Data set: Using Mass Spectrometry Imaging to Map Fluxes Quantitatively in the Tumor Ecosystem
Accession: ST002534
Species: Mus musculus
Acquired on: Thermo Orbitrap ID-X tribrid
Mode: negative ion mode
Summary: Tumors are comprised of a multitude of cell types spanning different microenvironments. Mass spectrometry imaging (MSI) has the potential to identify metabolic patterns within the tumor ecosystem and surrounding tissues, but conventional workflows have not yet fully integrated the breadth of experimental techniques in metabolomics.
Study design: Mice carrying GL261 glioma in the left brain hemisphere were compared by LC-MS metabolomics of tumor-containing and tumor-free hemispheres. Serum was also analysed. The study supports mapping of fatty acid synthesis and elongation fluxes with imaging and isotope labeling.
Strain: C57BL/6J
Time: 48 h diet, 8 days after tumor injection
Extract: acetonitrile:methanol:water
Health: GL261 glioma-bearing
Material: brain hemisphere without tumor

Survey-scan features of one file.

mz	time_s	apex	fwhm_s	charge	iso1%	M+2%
237.125	40	2.6e4	31	-	-	-
713.494	41	2.5e4	5	-	-	-
88.040	41	1.9e4	19	-	-	-
128.035	41	1.7e4	24	-	-	-
104.043	43	2.3e4	26	-	-	-
311.295	43	2.2e4	7	-	-	-
75.962	43	1.7e4	25	-	-	-
267.233	45	2.6e4	12	-	-	-
297.243	45	2.0e4	14	-	-	-
255.160	46	2.1e4	7	-	-	-
237.113	46	2.0e4	10	-	-	-
101.061	46	1.6e4	22	-	-	-
215.129	48	2.6e4	8	-	-	-
217.145	48	2.5e4	7	-	-	-
271.228	48	2.5e4	12	-	-	-
157.117	48	2.4e4	5	-	-	-
165.041	48	2.2e4	14	-	-	-
689.535	48	2.1e4	10	-	-	-
279.124	48	2.1e4	10	-	-	-
726.545	48	2.0e4	7	-	-	-
351.217	48	1.7e4	5	-	-	-
716.522	48	1.5e4	8	-	-	-
223.028	48	1.4e4	10	-	-	-
818.555	50	2.5e4	5	-	-	-
599.320	50	2.3e4	12	-	-	-
191.108	50	2.3e4	7	-	-	-
197.118	50	1.9e4	10	-	-	-
233.155	51	2.4e4	8	-	-	-
413.197	51	2.1e4	10	-	-	-
277.166	51	1.7e4	10	-	-	-
139.113	51	1.4e4	12	-	-	-
127.113	51	1.3e4	7	-	-	-
74.991	51	1.3e4	12	-	-	-
197.082	51	1.3e4	8	-	-	-
789.576	51	1.2e4	12	-	-	-
99.082	51	1.1e4	7	-	-	-
87.045	51	1.0e4	12	-	-	-
169.087	53	2.4e4	10	-	-	-
101.024	53	2.4e4	7	-	-	-
245.140	53	2.4e4	7	-	-	-
